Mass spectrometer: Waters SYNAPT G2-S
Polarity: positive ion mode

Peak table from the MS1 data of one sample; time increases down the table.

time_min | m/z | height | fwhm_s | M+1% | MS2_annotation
3.71 | 328.210 | 2.6e3 | 20 | - |
3.71 | 167.107 | 2.4e3 | 13 | - |
3.71 | 173.078 | 2.1e3 | 40 | - |
3.71 | 118.065 | 2.1e3 | 17 | - |
3.71 | 195.912 | 2.0e3 | 40 | - |
3.71 | 121.101 | 1.9e3 | 20 | - |
3.71 | 249.111 | 1.6e3 | 28 | - |
3.71 | 471.217 | 1.5e3 | 20 | - |
3.71 | 229.082 | 1.2e3 | 17 | - |
3.71 | 307.113 | 1.0e3 | 20 | - |
3.77 | 193.120 | 6.9e3 | 17 | - |
3.77 | 103.054 | 5.2e3 | 17 | - |
3.77 | 113.964 | 3.4e3 | 40 | - |
3.77 | 233.117 | 2.8e3 | 20 | - |
3.77 | 153.127 | 1.9e3 | 17 | - |
3.77 | 497.123 | 1.5e3 | 17 | - |
3.85 | 483.145 | 7.6e3 | 23 | - |
3.85 | 481.129 | 3.5e3 | 15 | 23 |
3.85 | 425.142 | 3.3e3 | 15 | - |
3.85 | 423.127 | 1.5e3 | 48 | - |
3.85 | 144.992 | 1.3e3 | 40 | - |
3.85 | 397.145 | 1.2e3 | 37 | - |
3.85 | 209.939 | 1.1e3 | 40 | - |
3.85 | 263.088 | 1.0e3 | 20 | - |
3.91 | 421.145 | 1.4e4 | 17 | 23 |
3.91 | 185.115 | 1.2e4 | 20 | - |
3.91 | 159.117 | 3.4e3 | 17 | - |
3.91 | 251.125 | 2.6e3 | 20 | - |
3.91 | 205.122 | 2.6e3 | 28 | - |
3.91 | 407.131 | 1.8e3 | 17 | 27 |
3.91 | 126.971 | 1.7e3 | 40 | - |
3.91 | 190.933 | 1.7e3 | 40 | - |
3.91 | 139.988 | 1.5e3 | 40 | - |
3.91 | 117.070 | 1.4e3 | 28 | - |
3.91 | 163.075 | 1.3e3 | 25 | - |
3.91 | 279.093 | 1.0e3 | 52 | - |
3.91 | 443.125 | 9.9e2 | 15 | - |
3.91 | 142.966 | 9.7e2 | 40 | - |
3.97 | 225.148 | 3.0e3 | 40 | - |
3.97 | 399.161 | 2.1e3 | 15 | - |
3.97 | 269.136 | 1.1e3 | 33 | - |
3.97 | 132.080 | 1.0e3 | 28 | - |
4.05 | 385.145 | 2.9e3 | 12 | - |
4.10 | 328.211 | 1.3e4 | 17 | - |
4.10 | 161.060 | 8.6e3 | 25 | - |
4.10 | 265.104 | 8.2e3 | 17 | 14 |
4.10 | 435.124 | 6.0e3 | 17 | - |
4.10 | 451.192 | 4.5e3 | 17 | - |
4.10 | 229.141 | 3.9e3 | 40 | 18 |
4.10 | 137.987 | 3.8e3 | 40 | - |
4.10 | 227.059 | 3.2e3 | 20 | - |
4.10 | 133.065 | 2.7e3 | 17 | - |
4.10 | 159.957 | 2.4e3 | 40 | - |
4.10 | 197.128 | 2.3e3 | 23 | - |
4.10 | 333.062 | 1.6e3 | 40 | - |
4.10 | 115.965 | 1.4e3 | 40 | - |
4.10 | 191.107 | 1.3e3 | 17 | - |
4.10 | 233.077 | 1.2e3 | 13 | - |
4.10 | 245.078 | 1.2e3 | 40 | - |
4.18 | 295.151 | 1.1e3 | 23 | - |
4.32 | 311.080 | 2.9e4 | 15 | 16 |
4.32 | 125.069 | 1.3e4 | 15 | - |
4.32 | 118.040 | 1.8e3 | 37 | - |
4.32 | 225.110 | 1.5e3 | 12 | - |
4.38 | 429.078 | 3.4e4 | 12 | - |
4.38 | 229.091 | 3.7e3 | 15 | - |
4.38 | 223.025 | 2.2e3 | 12 | - |
4.38 | 451.055 | 1.6e3 | 12 | - |
4.44 | 328.140 | 4.5e3 | 12 | - |
4.44 | 233.102 | 1.9e3 | 17 | - |
4.44 | 118.061 | 1.8e3 | 23 | - |
4.44 | 114.042 | 1.1e3 | 23 | - |
4.52 | 370.076 | 6.1e4 | 8 | - |
4.52 | 193.021 | 1.8e4 | 8 | - |
4.52 | 391.050 | 1.2e4 | 13 | 16 |
4.52 | 184.018 | 7.5e3 | 13 | - |
4.52 | 399.997 | 7.3e3 | 8 | - |
4.52 | 431.030 | 6.5e3 | 8 | - |
4.52 | 269.078 | 5.5e3 | 20 | - |
4.52 | 225.100 | 2.6e3 | 15 | - |
4.52 | 147.085 | 1.7e3 | 20 | - |
4.52 | 165.092 | 1.5e3 | 20 | - |
4.52 | 105.048 | 1.3e3 | 20 | - |
4.52 | 253.088 | 1.2e3 | 16 | - |
4.52 | 163.040 | 1.2e3 | 23 | - |
4.52 | 175.075 | 1.1e3 | 17 | - |
4.52 | 140.988 | 1.0e3 | 32 | - |
4.58 | 113.940 | 3.8e3 | 33 | - |
4.58 | 332.993 | 1.6e3 | 23 | - |
4.58 | 125.960 | 1.1e3 | 20 | - |
4.66 | 137.958 | 3.6e3 | 23 | - |
4.66 | 126.945 | 1.7e3 | 28 | - |
4.66 | 115.941 | 1.6e3 | 23 | - |
4.66 | 191.900 | 1.0e3 | 23 | - |
4.85 | 385.145 | 3.3e3 | 20 | - |
4.85 | 371.167 | 3.2e3 | 12 | - |
4.85 | 171.149 | 1.1e3 | 23 | - |
4.85 | 192.948 | 1.0e3 | 60 | - |
4.91 | 287.204 | 8.5e4 | 12 | - |
4.91 | 227.127 | 2.0e4 | 12 | - |
4.91 | 303.086 | 7.8e3 | 12 | - |
4.91 | 501.098 | 3.9e3 | 12 | - |
4.91 | 203.106 | 1.8e3 | 15 | - |
4.91 | 126.972 | 1.7e3 | 63 | - |
4.91 | 249.110 | 1.5e3 | 12 | - |
4.99 | 267.119 | 6.4e4 | 13 | 12 |
4.99 | 209.117 | 6.5e3 | 16 | - |
4.99 | 283.085 | 6.5e3 | 13 | - |
4.99 | 311.080 | 4.3e3 | 68 | - |
4.99 | 289.102 | 2.9e3 | 20 | - |
4.99 | 149.096 | 2.1e3 | 20 | - |
4.99 | 191.106 | 2.1e3 | 16 | - |
4.99 | 144.102 | 1.8e3 | 63 | - |
4.99 | 121.101 | 1.6e3 | 16 | - |
5.05 | 125.986 | 1.1e3 | 63 | - |
5.05 | 151.922 | 1.1e3 | 56 | - |
5.13 | 330.227 | 2.5e4 | 20 | - |
5.13 | 235.169 | 1.6e3 | 16 | - |
5.13 | 144.992 | 1.4e3 | 63 | - |
5.13 | 245.078 | 1.3e3 | 63 | - |
5.18 | 407.164 | 3.6e3 | 16 | - |
5.18 | 159.956 | 2.7e3 | 63 | - |
5.18 | 115.965 | 1.6e3 | 63 | - |
5.18 | 279.093 | 1.1e3 | 68 | - |
5.18 | 100.957 | 9.9e2 | 63 | - |
5.26 | 363.104 | 8.1e3 | 12 | - |
5.26 | 268.910 | 1.3e3 | 56 | - |
5.26 | 199.021 | 1.0e3 | 12 | - |
5.32 | 308.185 | 5.8e3 | 20 | - |
5.32 | 225.148 | 2.9e3 | 63 | 12 |
5.32 | 247.131 | 2.4e3 | 20 | 18 |
5.38 | 463.156 | 2.0e4 | 12 | - |
5.38 | 195.912 | 2.5e3 | 63 | - |
5.38 | 142.966 | 1.2e3 | 63 | - |
5.46 | 170.060 | 6.4e4 | 16 | - |
5.46 | 137.988 | 4.2e3 | 63 | 8 |
5.46 | 113.964 | 3.9e3 | 71 | - |
5.46 | 115.054 | 3.1e3 | 25 | - |
5.46 | 409.145 | 1.9e3 | 23 | - |
5.46 | 209.939 | 1.7e3 | 56 | - |
5.46 | 114.066 | 1.0e3 | 68 | - |
5.46 | 407.129 | 1.0e3 | 28 | - |
5.51 | 286.201 | 2.1e4 | 13 | 14 |
5.51 | 473.196 | 3.1e3 | 32 | - |
5.51 | 401.176 | 1.2e3 | 25 | - |
5.59 | 371.167 | 7.0e4 | 13 | - |
5.59 | 328.212 | 9.6e3 | 17 | - |
5.59 | 295.153 | 8.4e3 | 21 | - |
5.59 | 393.148 | 4.8e3 | 20 | 15 |
5.59 | 277.143 | 4.2e3 | 21 | - |
5.59 | 195.136 | 3.6e3 | 17 | - |
5.59 | 407.164 | 1.8e3 | 25 | - |
5.59 | 172.976 | 1.8e3 | 63 | - |
5.65 | 310.201 | 9.6e4 | 17 | - |
5.65 | 139.988 | 1.8e3 | 63 | - |
5.65 | 425.142 | 1.3e3 | 32 | - |
5.73 | 451.192 | 1.3e3 | 15 | - |
5.73 | 345.187 | 1.2e3 | 28 | - |
5.79 | 369.151 | 1.5e4 | 12 | - |
5.79 | 229.141 | 4.2e3 | 63 | - |
5.79 | 421.145 | 2.5e3 | 15 | - |
5.79 | 486.231 | 1.9e3 | 20 | - |
5.79 | 372.237 | 1.5e3 | 12 | - |
5.79 | 245.115 | 1.3e3 | 12 | - |
5.99 | 263.060 | 1.4e3 | 24 | - |
6.13 | 144.046 | 1.7e3 | 24 | - |
6.21 | 478.994 | 2.6e3 | 24 | - |
6.21 | 233.060 | 1.3e3 | 29 | - |
6.21 | 235.075 | 1.1e3 | 32 | - |
6.27 | 310.077 | 3.1e5 | 25 | - |
6.27 | 251.027 | 7.4e3 | 12 | - |
6.27 | 530.991 | 3.8e3 | 16 | - |
6.27 | 235.038 | 3.1e3 | 12 | - |
6.27 | 437.002 | 2.9e3 | 16 | - |
6.27 | 195.060 | 2.4e3 | 16 | - |
6.27 | 191.030 | 2.3e3 | 12 | - |
6.27 | 145.043 | 2.0e3 | 16 | - |
6.27 | 332.930 | 1.6e3 | 16 | - |
6.27 | 244.981 | 1.0e3 | 16 | - |
6.27 | 261.043 | 1.0e3 | 16 | - |
6.33 | 288.044 | 7.9e4 | 16 | - |
6.33 | 300.096 | 3.0e4 | 16 | 16 |
6.33 | 464.005 | 2.5e4 | 16 | - |
6.33 | 364.974 | 2.3e4 | 16 | 18 |
6.33 | 229.049 | 5.9e3 | 16 | - |
6.33 | 358.115 | 5.7e3 | 16 | - |
6.33 | 490.068 | 4.4e3 | 20 | - |
6.33 | 435.024 | 3.3e3 | 16 | - |
6.33 | 165.025 | 3.1e3 | 16 | - |
6.33 | 189.014 | 2.3e3 | 16 | - |
6.33 | 115.008 | 2.1e3 | 16 | - |
6.33 | 118.039 | 2.0e3 | 16 | - |
6.33 | 279.045 | 1.5e3 | 16 | - |
6.33 | 455.006 | 1.3e3 | 16 | - |
6.33 | 295.034 | 1.3e3 | 16 | - |
6.33 | 115.919 | 1.1e3 | 24 | - |
6.33 | 437.039 | 1.1e3 | 16 | - |
6.41 | 312.092 | 1.1e5 | 12 | 15 |
6.41 | 200.974 | 2.3e4 | 12 | - |
6.41 | 277.032 | 4.0e3 | 12 | - |
6.41 | 413.012 | 3.3e3 | 16 | - |
6.41 | 225.059 | 2.5e3 | 16 | - |
6.41 | 296.007 | 1.8e3 | 12 | - |
6.41 | 415.027 | 1.4e3 | 20 | - |
6.41 | 147.058 | 1.3e3 | 16 | - |
6.41 | 247.032 | 1.2e3 | 16 | - |
6.47 | 173.028 | 1.3e3 | 20 | - |
6.47 | 305.049 | 1.0e3 | 24 | - |
6.75 | 355.262 | 6.7e3 | 12 | - |
6.75 | 451.193 | 5.3e3 | 20 | - |
6.75 | 121.101 | 4.6e3 | 12 | - |
6.75 | 131.086 | 3.1e3 | 12 | - |
6.75 | 439.192 | 3.0e3 | 15 | - |
6.75 | 217.159 | 2.4e3 | 15 | - |
6.75 | 118.065 | 1.6e3 | 15 | - |
6.75 | 819.140 | 1.4e3 | 20 | - |
6.75 | 107.086 | 1.0e3 | 24 | - |
6.75 | 453.209 | 1.0e3 | 15 | - |
6.81 | 358.258 | 1.2e5 | 12 | - |
6.81 | 391.135 | 5.4e3 | 20 | - |
6.81 | 300.159 | 4.1e3 | 15 | - |
6.81 | 161.133 | 3.3e3 | 15 | - |
6.81 | 199.021 | 2.8e3 | 15 | - |
6.81 | 435.197 | 2.2e3 | 24 | - |
6.81 | 172.976 | 1.9e3 | 32 | - |
6.81 | 118.086 | 1.6e3 | 119 | - |
6.81 | 232.996 | 1.6e3 | 29 | - |
6.81 | 519.216 | 1.5e3 | 20 | - |
6.81 | 353.192 | 1.5e3 | 15 | - |
6.81 | 203.143 | 1.4e3 | 15 | - |
6.81 | 137.132 | 1.4e3 | 17 | - |
6.81 | 119.086 | 1.2e3 | 29 | - |
6.81 | 133.101 | 1.1e3 | 20 | - |
6.81 | 221.153 | 1.1e3 | 15 | - |
6.89 | 441.208 | 1.7e4 | 17 | 23 |
6.89 | 265.178 | 2.2e3 | 20 | - |
6.89 | 175.148 | 1.5e3 | 17 | - |
6.89 | 147.117 | 1.4e3 | 24 | - |
6.89 | 201.164 | 1.3e3 | 24 | - |
6.89 | 323.182 | 1.2e3 | 29 | - |
6.89 | 227.070 | 1.2e3 | 20 | - |
6.95 | 467.151 | 3.4e4 | 12 | - |
6.95 | 328.248 | 7.5e3 | 13 | - |
6.95 | 261.110 | 4.5e3 | 20 | - |
6.95 | 340.248 | 2.9e3 | 17 | - |
6.95 | 314.175 | 2.4e3 | 17 | - |
6.95 | 271.204 | 9.9e2 | 29 | - |
6.95 | 253.194 | 9.8e2 | 24 | - |
7.03 | 414.299 | 1.2e4 | 12 | - |
7.03 | 437.214 | 1.2e4 | 17 | - |
7.03 | 255.210 | 1.0e4 | 28 | - |
7.03 | 427.159 | 6.8e3 | 25 | - |
7.03 | 251.127 | 6.1e3 | 12 | - |
7.03 | 413.177 | 3.7e3 | 12 | - |
7.03 | 273.221 | 3.0e3 | 20 | - |
7.03 | 203.179 | 2.7e3 | 22 | - |
7.03 | 523.249 | 1.9e3 | 32 | - |
7.03 | 215.179 | 1.0e3 | 29 | - |
7.09 | 344.188 | 1.4e3 | 35 | - |
7.09 | 517.238 | 1.2e3 | 17 | - |
7.09 | 301.215 | 1.1e3 | 35 | - |
7.09 | 163.148 | 1.0e3 | 25 | - |
7.17 | 555.306 | 4.6e4 | 12 | - |
7.17 | 303.231 | 1.7e3 | 28 | - |
7.17 | 519.255 | 1.2e3 | 12 | 24 |
7.22 | 342.263 | 4.0e3 | 16 | - |
7.22 | 513.263 | 2.8e3 | 12 | 30 |
7.22 | 355.262 | 2.3e3 | 20 | - |
7.22 | 279.093 | 1.5e3 | 152 | 22 |
7.28 | 443.223 | 3.0e3 | 16 | - |
7.28 | 115.964 | 1.9e3 | 124 | - |
7.36 | 288.288 | 1.8e4 | 12 | 20 |
7.36 | 271.187 | 1.8e3 | 13 | - |
7.42 | 203.179 | 1.4e3 | 13 | - |
7.50 | 416.314 | 6.6e3 | 25 | - |
7.55 | 449.249 | 2.1e3 | 20 | - |
7.55 | 493.275 | 1.6e3 | 20 | - |
7.55 | 245.078 | 1.1e3 | 28 | - |
7.55 | 537.300 | 1.0e3 | 20 | - |
7.63 | 209.117 | 4.5e4 | 20 | - |
7.69 | 376.259 | 3.5e4 | 15 | - |
7.69 | 400.246 | 2.7e3 | 12 | - |
7.69 | 350.253 | 1.5e3 | 25 | 20 |
7.83 | 317.323 | 3.1e3 | 16 | - |
7.83 | 141.983 | 1.7e3 | 132 | - |
7.88 | 139.988 | 3.8e3 | 136 | - |
8.02 | 337.235 | 1.1e3 | 20 | - |
8.10 | 100.957 | 2.0e3 | 141 | - |
8.15 | 359.239 | 2.4e4 | 12 | - |
8.43 | 124.964 | 1.1e3 | 116 | - |
8.62 | 365.134 | 1.0e4 | 20 | - |
8.62 | 676.398 | 1.8e3 | 28 | - |
8.62 | 133.063 | 1.2e3 | 120 | - |
8.68 | 610.019 | 2.4e4 | 24 | 100 |
8.68 | 654.045 | 1.7e4 | 15 | 95 |
8.68 | 623.377 | 1.7e4 | 15 | - |
8.68 | 594.027 | 5.7e3 | 12 | - |
8.68 | 585.994 | 3.9e3 | 20 | - |
8.68 | 635.345 | 3.6e3 | 20 | - |
8.68 | 658.384 | 2.5e3 | 37 | - |
8.76 | 749.444 | 7.2e4 | 13 | - |
8.76 | 536.643 | 4.7e4 | 20 | 78 |
8.76 | 793.470 | 4.4e4 | 20 | 40 |
8.76 | 522.302 | 4.4e4 | 17 | - |
8.76 | 727.431 | 4.3e4 | 13 | 86 |
8.76 | 757.431 | 4.1e4 | 25 | - |
8.76 | 779.443 | 3.9e4 | 22 | - |
8.76 | 735.418 | 2.3e4 | 13 | 73 |
8.76 | 551.653 | 2.3e4 | 17 | - |
8.76 | 724.952 | 1.7e4 | 13 | - |
8.76 | 565.993 | 1.5e4 | 17 | 77 |
8.76 | 535.325 | 1.4e4 | 13 | - |
8.76 | 824.472 | 7.1e3 | 17 | - |
8.76 | 564.341 | 6.7e3 | 20 | - |
8.76 | 755.457 | 6.0e3 | 32 | - |
8.76 | 581.337 | 3.8e3 | 20 | - |
8.76 | 579.351 | 3.3e3 | 17 | - |
8.76 | 569.667 | 2.0e3 | 12 | - |
8.82 | 661.392 | 8.8e4 | 17 | - |
8.82 | 639.377 | 7.1e4 | 17 | - |
8.82 | 669.379 | 4.3e4 | 17 | - |
8.82 | 705.418 | 3.9e4 | 13 | 76 |
8.82 | 647.366 | 3.5e4 | 17 | - |
8.82 | 617.366 | 2.9e4 | 17 | 26 |
8.82 | 713.405 | 2.1e4 | 17 | 79 |
8.82 | 637.402 | 1.8e4 | 17 | - |
8.82 | 692.393 | 1.4e4 | 17 | - |
8.82 | 667.402 | 5.8e3 | 32 | - |
8.82 | 595.854 | 5.2e3 | 12 | - |
8.82 | 603.340 | 4.1e3 | 24 | - |
8.82 | 649.366 | 1.8e3 | 25 | - |
8.82 | 614.691 | 1.3e3 | 25 | - |
8.90 | 529.314 | 3.3e4 | 17 | - |
8.90 | 485.288 | 2.9e4 | 13 | - |
8.90 | 573.340 | 1.0e4 | 17 | 63 |
8.90 | 581.325 | 4.2e3 | 25 | - |
8.96 | 815.510 | 1.0e5 | 20 | 42 |
8.96 | 727.457 | 2.3e4 | 20 | 39 |
8.96 | 463.275 | 2.1e4 | 17 | 48 |
8.96 | 743.430 | 1.1e4 | 12 | - |
8.96 | 722.501 | 4.8e3 | 12 | - |
8.96 | 712.427 | 4.0e3 | 12 | - |
8.96 | 734.438 | 3.7e3 | 13 | - |
8.96 | 756.450 | 3.3e3 | 24 | - |
8.96 | 744.423 | 9.9e2 | 12 | - |
9.04 | 595.378 | 7.4e4 | 15 | - |
9.04 | 639.404 | 5.3e4 | 15 | - |
9.04 | 683.430 | 2.1e4 | 15 | 44 |
9.04 | 655.378 | 1.6e4 | 15 | - |
9.04 | 507.326 | 1.5e4 | 12 | - |
9.04 | 699.404 | 8.8e3 | 15 | 39 |
9.04 | 690.411 | 3.0e3 | 15 | - |
9.04 | 624.373 | 2.1e3 | 12 | - |
9.04 | 668.396 | 1.6e3 | 20 | - |
9.10 | 463.301 | 4.7e3 | 12 | - |
9.10 | 282.278 | 1.4e3 | 12 | - |
9.15 | 448.269 | 1.0e3 | 16 | - |
9.23 | 297.239 | 3.0e3 | 16 | - |
9.29 | 341.265 | 2.7e3 | 21 | - |
9.37 | 144.102 | 1.3e3 | 107 | - |
9.50 | 311.255 | 1.1e4 | 12 | 18 |
9.50 | 355.281 | 6.2e3 | 12 | 20 |
9.56 | 256.262 | 1.8e3 | 24 | - |
9.56 | 173.078 | 1.4e3 | 278 | - |
9.83 | 325.271 | 1.1e3 | 28 | - |
9.89 | 550.626 | 2.7e3 | 11 | - |
9.96 | 170.096 | 2.0e3 | 338 | - |
9.96 | 369.297 | 1.2e3 | 28 | 12 |
10.65 | 393.297 | 2.6e3 | 16 | - |
10.65 | 413.263 | 1.0e3 | 16 | - |
11.96 | 312.083 | 2.6e3 | 278 | - |
12.02 | 156.077 | 1.1e3 | 227 | - |
12.28 | 610.182 | 2.4e3 | 12 | - |
12.28 | 611.181 | 1.6e3 | 12 | - |
12.28 | 612.180 | 1.2e3 | 12 | 36 |
12.28 | 631.111 | 9.8e2 | 12 | 48 |
12.33 | 229.141 | 1.7e4 | 307 | - |
12.57 | 311.080 | 1.6e4 | 278 | - | C12H15N4O4S+
12.63 | 684.199 | 1.2e3 | 14 | 57 |
12.63 | 226.152 | 1.1e3 | 258 | - |
12.81 | 685.433 | 9.8e2 | 11 | - |
12.89 | 209.153 | 1.1e3 | 283 | - |
13.21 | 242.925 | 2.7e3 | 16 | - |
13.21 | 446.886 | 1.3e3 | 16 | - |
13.26 | 226.951 | 2.8e3 | 16 | - |
13.26 | 230.144 | 2.3e3 | 273 | - |
13.26 | 378.899 | 1.9e3 | 16 | - |
13.26 | 362.926 | 1.6e3 | 16 | - |
13.26 | 217.104 | 1.5e3 | 262 | - |
13.26 | 258.899 | 1.2e3 | 23 | - |
13.26 | 734.374 | 1.1e3 | 16 | - |
13.34 | 124.087 | 7.2e3 | 15 | - |
13.34 | 103.956 | 1.9e3 | 28 | - |
13.34 | 125.082 | 1.6e3 | 12 | - |
13.34 | 144.982 | 1.5e3 | 28 | - |
13.34 | 742.358 | 9.7e2 | 20 | - |
13.40 | 125.986 | 1.1e4 | 15 | - |
13.46 | 108.961 | 1.9e3 | 16 | - |
13.46 | 122.964 | 1.8e3 | 12 | - |
13.46 | 109.969 | 1.3e3 | 20 | - |
